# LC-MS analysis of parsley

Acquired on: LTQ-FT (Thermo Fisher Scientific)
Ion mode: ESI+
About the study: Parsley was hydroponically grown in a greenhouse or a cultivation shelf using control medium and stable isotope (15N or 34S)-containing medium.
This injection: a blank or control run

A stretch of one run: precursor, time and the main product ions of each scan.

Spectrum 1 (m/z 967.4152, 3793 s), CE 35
296.7458 999
620.1351 664
697.1373 255
797.3749 310
812.5327 264
859.7077 492
868.5261 510
898.2084 192
923.8284 651
927.2327 346
932.5916 332
948.6287 183
949.7051 327
950.5862 102

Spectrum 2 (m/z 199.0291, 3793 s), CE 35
67.0162 72
69.0308 204
72.0784 92
78.9761 66
81.0801 210
83.0010 452
86.1001 67
92.9485 183
95.1048 207
97.0377 400
100.0090 142
107.0117 271
111.0120 183
114.0214 146
120.9852 191
124.9915 73
128.1672 146
134.9868 67
139.1708 67
157.9224 999
163.0210 68
181.2180 144

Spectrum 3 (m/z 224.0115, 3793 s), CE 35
151.9565 38
153.1216 28
164.9269 24
182.9734 999
200.8558 72
205.1689 40
206.1347 66
207.0930 209
207.9629 163

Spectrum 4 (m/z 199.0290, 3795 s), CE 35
66.9524 79
68.9478 150
72.0695 76
78.9643 80
80.9556 154
82.9587 383
86.0186 78
93.0202 183
95.0273 184
97.0100 288
97.9788 58
100.0535 153
107.0380 217
111.0969 135
113.9761 114
121.1012 241
125.1021 67
128.0469 83
156.0235 62
157.9078 999
163.1345 89
181.1941 96

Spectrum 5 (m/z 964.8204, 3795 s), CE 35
557.0391 202
571.2476 98
777.8538 168
790.7111 91
792.4467 618
849.4743 175
889.9639 98
907.0137 205
918.4044 999
939.4338 100
944.6223 63
946.8511 441
947.4537 537
960.5183 310
964.8137 418

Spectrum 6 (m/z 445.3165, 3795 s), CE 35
167.1393 541
184.0658 25
185.0777 25
219.0495 103
227.1516 999
239.1699 67
371.2283 31
385.4545 37
399.4039 187
403.3052 71
404.2118 21
417.1365 22
421.2502 33
422.2578 21
426.3793 38
427.2339 109
428.3914 28
429.2002 26

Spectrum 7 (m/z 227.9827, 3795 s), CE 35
167.1404 22
186.9129 999
208.9977 29
210.1094 88

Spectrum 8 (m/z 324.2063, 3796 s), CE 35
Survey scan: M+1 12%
212.1161 33
268.1465 999

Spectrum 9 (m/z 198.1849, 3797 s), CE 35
66.9862 188
69.0235 475
72.0210 170
79.0052 179
80.9952 468
83.0300 999
85.9663 162
93.0244 507
95.0059 603
97.0212 988
99.9442 320
107.0642 635
108.9721 162
111.1031 401
114.0378 308
121.1151 579
125.0558 209
128.1530 208
156.1510 171
156.9796 398
163.1278 156
180.0198 195

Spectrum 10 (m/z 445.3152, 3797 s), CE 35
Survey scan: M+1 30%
167.1415 590
227.2032 999
239.1211 128
371.8635 36
385.2819 124
399.2271 109
426.3234 30
427.4046 242
429.2983 32

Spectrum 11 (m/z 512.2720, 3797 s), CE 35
200.1953 218
252.9086 226
265.3312 197
277.2282 377
292.3321 294
308.3027 238
316.2339 194
355.9316 382
451.2105 316
453.2902 507
465.8788 470
470.4000 421
471.0072 214
471.7143 315
476.6623 236
484.7861 295
486.0162 364
487.9643 222
489.7578 579
493.9914 999
495.1757 766
503.5491 271

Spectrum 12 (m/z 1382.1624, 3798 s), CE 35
1157.1279 999

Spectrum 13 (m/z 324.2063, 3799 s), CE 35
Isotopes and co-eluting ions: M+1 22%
212.1504 31
268.1891 999

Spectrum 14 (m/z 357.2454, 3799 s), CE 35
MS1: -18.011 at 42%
245.2566 25
263.2225 27
314.3329 25
315.3443 31
315.9559 28
321.2886 98
329.3983 25
339.1533 999

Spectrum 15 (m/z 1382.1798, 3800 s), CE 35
1274.8201 801
1338.6663 999
1356.3939 685
1363.6873 682
1379.8853 517

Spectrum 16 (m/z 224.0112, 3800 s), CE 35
152.0404 21
153.0138 29
165.0027 29
182.9978 999
186.9506 29
205.0592 64
206.1181 56
207.0367 301
208.0828 214
210.0229 47

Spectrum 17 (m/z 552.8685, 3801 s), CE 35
334.3613 162
368.4431 246
435.4474 188
443.5299 169
459.2817 213
461.7397 194
465.3436 185
489.8302 199
492.5550 229
496.3305 301
506.4164 159
507.3676 288
511.8276 209
515.1369 308
516.1296 484
517.2797 242
529.7158 203
532.4937 161
534.3364 999
535.3124 870
543.5192 178
544.5111 207

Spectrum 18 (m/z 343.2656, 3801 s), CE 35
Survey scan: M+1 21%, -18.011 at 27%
307.3509 21
314.3792 62
325.2465 999

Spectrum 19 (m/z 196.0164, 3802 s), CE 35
88.8960 30
110.0993 23
132.9451 33
135.0578 61
137.9878 904
139.0766 172
150.9127 50
151.9389 47
154.9906 999
167.9757 41
177.1860 190
178.1448 55

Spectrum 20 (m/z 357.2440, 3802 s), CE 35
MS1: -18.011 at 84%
229.0268 23
245.2631 75
255.2437 21
263.3078 22
311.2355 28
315.7804 96
321.3185 106
339.3591 999

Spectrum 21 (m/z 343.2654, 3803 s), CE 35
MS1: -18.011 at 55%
302.0267 25
307.2571 38
325.2759 999

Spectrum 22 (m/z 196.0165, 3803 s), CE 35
70.9901 23
110.0006 29
111.0476 28
136.0239 48
137.9741 877
139.0210 177
152.1044 35
154.9541 999
161.0182 26
163.1052 56
168.0492 47
172.8215 48
177.2019 82
178.1708 76
180.8946 28
184.2073 194

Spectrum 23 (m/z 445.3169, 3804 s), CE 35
140.0434 45
167.0542 768
210.0496 28
219.2161 378
227.1940 999
239.0664 388
323.1369 28
343.1959 56
345.1996 39
385.3422 166
388.2923 36
389.6580 30
391.1719 38
394.9943 52
399.1104 218
401.4612 32
403.4941 155
404.3693 40
409.0823 80
422.1354 36
426.7768 328
430.7983 45

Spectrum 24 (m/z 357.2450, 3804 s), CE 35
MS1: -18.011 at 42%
245.1456 50
263.3306 23
297.2437 21
303.1939 20
315.8928 52
321.1544 121
328.8564 22
339.2790 999

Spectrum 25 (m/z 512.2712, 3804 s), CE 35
159.2090 123
208.9504 93
286.8065 213
328.0959 91
390.7766 205
425.0547 120
438.0829 282
440.8412 231
448.3133 156
450.1040 124
452.4515 90
453.1711 67
459.2068 176
465.8644 754
468.8865 360
470.2358 124
471.8994 220
479.6854 109
484.5195 135
489.1352 180
494.1520 753
495.4457 999

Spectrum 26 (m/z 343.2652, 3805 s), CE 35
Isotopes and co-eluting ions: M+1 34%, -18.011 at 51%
307.2200 38
314.3759 51
325.2094 999

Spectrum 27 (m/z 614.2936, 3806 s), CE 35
310.9205 312
361.1472 166
365.4158 129
373.8328 226
387.2224 199
412.2222 238
464.2274 188
525.3865 328
534.1395 220
534.9909 509
537.2955 202
550.7263 411
553.8592 161
554.9837 192
568.0435 159
576.5121 290
578.4486 108
579.1524 113
579.9102 120
582.2259 541
595.2455 596
596.2145 999

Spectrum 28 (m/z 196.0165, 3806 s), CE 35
80.9653 49
97.9535 26
109.1420 21
110.0629 46
111.1490 28
123.9639 28
135.0977 74
138.0097 999
138.8997 169
151.0874 54
151.9319 161
155.0001 931
175.9862 33
177.1069 117
178.1449 126
179.0874 24
185.2217 43
187.0606 72

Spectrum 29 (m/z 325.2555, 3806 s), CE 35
213.0654 30
247.2573 35
268.1315 254
269.2709 999
289.3591 23
307.2685 128

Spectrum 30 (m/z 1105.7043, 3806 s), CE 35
563.6466 315
1060.7159 999
1062.5287 346
1069.8126 294

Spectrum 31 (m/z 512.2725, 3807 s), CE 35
169.0610 113
180.8851 82
269.1237 76
364.9528 104
391.0822 178
394.3372 226
398.4395 82
406.2643 74
423.1030 327
440.6727 246
442.4077 102
447.5150 232
466.5307 144
467.8845 87
476.1743 185
491.5817 105
493.4432 143
494.2747 999
495.2278 257
496.5947 85
500.4229 321
502.9966 100

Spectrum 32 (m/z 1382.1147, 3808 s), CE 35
1283.1239 999
1337.8606 848

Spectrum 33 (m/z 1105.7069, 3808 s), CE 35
768.8726 579
907.1279 174
990.6727 161
1016.9851 436
1028.8658 999
1050.6394 419
1062.5875 700
1087.4773 524

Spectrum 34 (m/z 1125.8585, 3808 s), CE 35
846.1115 546
880.3273 260
892.0404 364
1080.9568 166
1086.3918 379
1089.3271 410
1108.1934 999

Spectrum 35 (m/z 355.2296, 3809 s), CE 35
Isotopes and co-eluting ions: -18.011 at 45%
151.0145 23
194.9805 27
223.0685 26
225.0762 40
233.0683 22
241.2608 34
243.2294 56
267.1822 71
281.2980 57
295.3315 21
297.3307 54
299.0512 21
313.2310 170
313.9792 619
319.3373 147
331.1429 25
331.7695 99
332.3821 24
336.8112 999
346.3633 35

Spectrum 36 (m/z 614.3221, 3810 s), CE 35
266.9995 63
351.2050 287
429.4639 62
495.6707 125
509.6182 212
526.1722 165
527.3533 87
533.2233 114
542.2170 59
546.0121 94
552.4145 148
557.7151 464
568.2184 665
572.9105 94
586.6086 100
587.9633 147
592.3962 159
595.6992 718
596.3508 999
597.3391 667
599.9833 85
605.8266 171

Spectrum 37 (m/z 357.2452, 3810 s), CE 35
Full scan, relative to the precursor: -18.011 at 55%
133.0904 46
209.2326 27
229.1658 25
247.0167 37
248.1164 22
251.3045 68
265.2795 50
276.1797 22
295.2318 23
296.9283 27
299.2635 37
301.3724 25
312.3333 53
313.2643 95
314.3528 33
323.3203 208
330.3082 28
332.1516 36
340.6626 491
341.3871 999
347.9250 32
350.0256 27

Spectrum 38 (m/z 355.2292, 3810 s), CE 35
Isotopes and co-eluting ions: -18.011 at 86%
159.1675 24
203.1584 24
243.2462 41
249.0400 22
261.1989 35
266.9486 46
309.1915 27
313.8208 471
319.3335 58
327.3705 53
331.9190 50
336.7298 435
337.3577 999

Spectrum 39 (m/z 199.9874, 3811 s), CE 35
80.9900 21
158.8343 999

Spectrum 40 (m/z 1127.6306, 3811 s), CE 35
943.4941 148
982.8096 139
1009.6892 332
1080.8430 999
1090.1715 445
1108.0327 260
1109.1035 700
1109.8743 147

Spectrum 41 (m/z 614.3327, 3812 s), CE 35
227.1744 78
296.8723 77
309.2336 93
376.4413 86
380.2290 91
393.3798 197
424.2480 127
476.2787 60
528.1556 95
551.7437 88
553.9108 126
567.8448 269
569.6804 89
570.7425 209
573.6622 79
578.3561 394
585.9376 256
594.1909 127
594.9451 71
596.3057 999
597.0355 434
605.3099 224

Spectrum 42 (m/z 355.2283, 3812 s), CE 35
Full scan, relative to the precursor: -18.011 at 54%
189.0942 29
243.2305 25
266.9495 38
313.2693 41
313.8766 291
319.2888 44
326.3531 113
327.3205 33
331.6916 52
337.3851 999

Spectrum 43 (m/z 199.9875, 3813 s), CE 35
158.8712 999

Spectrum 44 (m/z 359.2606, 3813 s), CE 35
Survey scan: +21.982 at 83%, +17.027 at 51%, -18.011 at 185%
122.0924 23
271.1739 22
300.1334 39
313.2791 119
314.6707 34
315.9042 31
317.3255 27
318.0796 35
323.2395 212
339.3503 28
340.6820 542
341.2954 999
342.2045 39
350.2971 82

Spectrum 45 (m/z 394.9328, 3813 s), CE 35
170.1819 42
277.2608 27
280.9937 39
291.9963 23
297.2663 30
308.3498 31
341.2583 24
349.2728 33
353.3839 47
358.2877 45
367.1891 21
375.0062 28
376.3533 247
377.3644 999

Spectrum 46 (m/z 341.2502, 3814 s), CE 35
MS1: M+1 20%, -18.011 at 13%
109.0929 20
120.8768 27
123.0288 22
135.1557 33
146.9104 21
217.1665 20
247.2856 41
305.1601 30
323.3079 999
341.2533 25

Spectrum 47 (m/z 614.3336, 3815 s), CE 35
294.9869 126
307.2286 125
310.0801 158
348.8324 267
418.0864 105
482.3281 135
498.4974 187
528.8662 116
534.7234 157
559.8531 378
566.3022 99
567.4784 99
568.3455 212
570.6933 225
572.7515 117
582.6130 113
594.4565 174
595.5853 999
596.5168 866
598.6710 290
604.7559 198
605.7993 272

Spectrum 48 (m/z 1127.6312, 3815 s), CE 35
1029.4369 288
1045.9938 183
1073.1538 918
1099.1548 119
1109.2797 999

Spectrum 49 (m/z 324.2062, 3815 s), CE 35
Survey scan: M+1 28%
247.3022 35
268.1359 713
269.2363 999
289.2673 22
307.2525 158

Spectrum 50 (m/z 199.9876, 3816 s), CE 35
158.8899 999

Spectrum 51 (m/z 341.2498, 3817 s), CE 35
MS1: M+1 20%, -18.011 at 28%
121.0518 33
133.0855 23
135.1021 35
149.1750 23
201.0979 27
300.1375 22
305.2149 30
322.7454 225
323.3490 999

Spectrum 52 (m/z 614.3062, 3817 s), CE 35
293.2850 67
344.0962 87
352.6505 122
419.6774 71
455.1965 105
514.9092 170
516.2266 97
518.1134 138
552.4655 130
553.5795 119
554.2242 109
567.2317 219
568.1240 218
573.0114 202
574.1403 132
575.6586 128
578.4516 73
581.4583 299
591.7852 127
595.9511 999
597.3187 133
605.5996 139

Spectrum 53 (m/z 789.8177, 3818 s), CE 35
303.0995 227
569.2890 207
694.1542 125
708.9971 382
710.0901 119
712.0157 113
743.3732 800
744.0411 195
745.8538 65
753.5661 201
762.4887 553
771.2359 999
772.4064 313
787.0644 164

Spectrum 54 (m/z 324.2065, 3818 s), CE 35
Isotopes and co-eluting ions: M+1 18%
213.1833 40
268.1539 675
269.1329 999
279.2083 28
289.2808 21
307.2169 114

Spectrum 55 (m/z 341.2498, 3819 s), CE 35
108.9962 28
120.9364 34
134.9978 23
147.0392 22
149.0313 33
247.2210 46
305.3221 40
323.2768 999

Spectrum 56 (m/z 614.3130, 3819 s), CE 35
297.1560 88
323.2200 96
351.1031 89
365.4243 230
386.9957 204
418.3976 91
452.0856 88
491.3395 203
497.3430 160
534.2543 138
540.2698 83
545.7529 155
547.0202 149
567.8723 242
568.5754 112
570.9359 190
573.0901 433
576.8135 118
578.0956 370
595.5669 527
596.1687 999
605.1539 187

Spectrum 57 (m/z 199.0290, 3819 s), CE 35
67.0595 61
68.9915 232
71.9570 87
78.9962 101
80.9405 257
82.9876 402
85.9705 82
93.0352 179
95.0343 223
97.0003 408
100.0099 146
107.0136 300
111.1338 191
113.9500 155
121.0410 217
125.1016 60
128.0525 127
135.1063 57
156.1934 58
157.9122 999
180.1015 69
181.1683 82

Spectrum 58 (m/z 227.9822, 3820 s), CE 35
170.1489 22
172.1386 25
186.9453 999
204.9675 36
207.1854 27
209.1572 22
210.1508 68

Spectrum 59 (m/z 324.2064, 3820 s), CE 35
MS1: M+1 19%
213.0361 24
247.2874 21
268.1219 839
269.1454 999
279.2422 25
307.2070 139

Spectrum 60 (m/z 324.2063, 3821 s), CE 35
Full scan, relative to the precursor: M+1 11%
212.0742 27
268.1312 999

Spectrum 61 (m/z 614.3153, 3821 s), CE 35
230.1711 125
319.2205 184
323.2997 176
401.1966 195
465.3097 175
466.5050 185
486.9258 136
518.1000 128
525.3105 215
527.2752 278
551.0909 420
567.8253 265
571.5905 164
573.1578 451
577.6786 476
579.0925 124
584.0647 186
591.2072 144
595.5552 999
596.2070 616
597.0137 379
605.2156 156

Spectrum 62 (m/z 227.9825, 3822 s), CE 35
109.0965 25
186.9192 999
191.1698 33
206.9277 50
209.1796 29
210.0335 82
219.2719 28

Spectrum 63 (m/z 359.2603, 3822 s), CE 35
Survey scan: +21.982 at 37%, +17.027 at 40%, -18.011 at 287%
251.1804 34
296.3188 21
313.3040 50
315.7050 27
317.8269 118
323.3118 154
339.1604 96
341.2562 999
346.3951 32
350.2773 63
354.9981 26
